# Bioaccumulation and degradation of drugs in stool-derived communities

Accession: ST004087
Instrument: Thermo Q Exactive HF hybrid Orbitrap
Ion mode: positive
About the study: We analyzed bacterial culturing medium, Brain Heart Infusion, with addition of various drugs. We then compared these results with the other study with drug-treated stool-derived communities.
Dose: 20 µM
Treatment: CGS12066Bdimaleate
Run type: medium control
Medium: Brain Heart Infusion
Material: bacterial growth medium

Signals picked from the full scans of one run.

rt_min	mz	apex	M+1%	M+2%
2.95	675.283	1.6e6	-	-
2.95	400.231	1.6e6	-	-
2.95	252.134	1.4e6	-	-
2.95	675.330	1.2e6	44	-
2.95	181.157	1.0e6	-	-
2.95	408.234	1.0e6	-	-
2.95	582.302	8.4e5	105	-
2.95	158.092	3.4e6	-	-
2.95	457.277	3.0e6	-	-
2.95	577.247	2.5e6	-	-
2.95	315.203	1.0e6	-	-
2.95	265.239	9.5e5	-	-
2.95	734.871	8.3e5	-	-
2.95	241.129	7.4e5	-	-
2.95	574.806	7.4e5	-	-
2.95	275.179	7.4e5	-	-
2.95	315.713	7.2e5	-	-
2.96	263.087	3.1e6	-	-
2.96	360.224	1.6e6	-	-
2.96	112.087	1.4e6	-	-
2.96	112.076	1.2e6	-	-
2.96	174.135	1.1e6	-	-
2.96	438.736	9.8e5	-	-
2.96	388.231	9.6e5	-	-
2.96	146.614	8.4e5	-	-
2.96	258.187	8.1e5	-	-
2.96	147.614	7.0e5	-	-
2.96	517.274	7.0e5	-	-
2.96	113.071	6.6e5	-	-
2.96	85.076	6.3e5	-	-
2.96	431.261	6.0e5	-	-
2.96	475.288	5.2e5	-	-
2.96	335.156	4.7e5	-	-
2.96	108.056	4.5e5	-	-
2.96	199.623	3.8e5	-	-
2.97	138.137	3.8e6	-	-
2.97	490.215	3.1e6	27	-
2.97	293.218	3.0e6	-	-
2.97	372.224	2.4e6	-	-
2.97	317.193	2.2e6	-	-
2.97	101.108	1.4e6	-	-
2.97	191.066	1.1e6	-	-
2.97	313.187	1.1e6	-	-
2.97	322.708	1.1e6	-	-
2.97	611.304	8.7e5	87	-
2.97	102.092	7.7e5	-	-
2.97	92.131	7.6e5	-	-
2.97	220.093	6.5e5	-	-
2.97	714.875	5.0e5	-	-
2.97	609.298	4.0e5	-	-
2.97	430.241	3.4e6	23	-
2.97	257.234	3.4e6	-	-
2.97	396.237	3.0e6	34	-
2.97	70.066	1.5e6	-	-
2.97	669.351	9.0e5	80	-
2.97	120.607	7.3e5	-	-
2.97	271.182	6.7e5	-	-
2.97	301.187	6.0e5	-	-
2.97	61.538	5.2e5	-	-
2.97	604.297	5.2e5	-	-
2.97	99.092	4.7e5	-	-
2.98	289.187	3.1e6	-	-
2.98	494.309	2.2e6	26	-
2.98	533.275	1.3e6	-	-
2.98	493.178	9.7e5	-	-
2.98	411.216	7.8e5	-	-
2.98	402.234	6.8e5	-	-
2.98	416.250	6.2e5	-	-
2.98	207.627	5.0e5	-	-
2.99	321.141	4.2e6	10	-
2.99	391.146	2.8e6	-	-
2.99	257.124	2.4e6	-	-
2.99	247.658	2.3e6	-	-
2.99	391.201	2.0e6	20	-
2.99	285.119	1.9e6	-	-
2.99	260.053	1.6e6	-	-
2.99	347.204	1.2e6	-	-
2.99	447.257	9.2e5	-	-
2.99	657.328	8.6e5	103	-
2.99	558.325	7.7e5	-	-
2.99	64.033	6.8e5	-	-
2.99	439.590	6.4e5	-	-
2.99	358.208	4.9e5	-	-
2.99	425.262	4.8e5	-	-
2.99	318.177	4.2e5	-	-
2.99	331.198	3.8e5	-	-
2.99	467.291	3.8e5	-	-
2.99	319.198	2.8e6	-	-
2.99	213.098	2.7e6	-	-
2.99	375.199	2.0e6	-	-
2.99	388.292	1.8e6	20	-
2.99	262.103	1.8e6	-	-
2.99	219.134	1.6e6	-	-
2.99	222.656	1.5e6	-	-
2.99	522.764	1.5e6	63	-
2.99	416.225	1.4e6	-	-
2.99	416.298	1.4e6	-	-
2.99	578.796	1.2e6	74	-
2.99	314.146	1.1e6	-	-
2.99	695.342	1.0e6	72	-
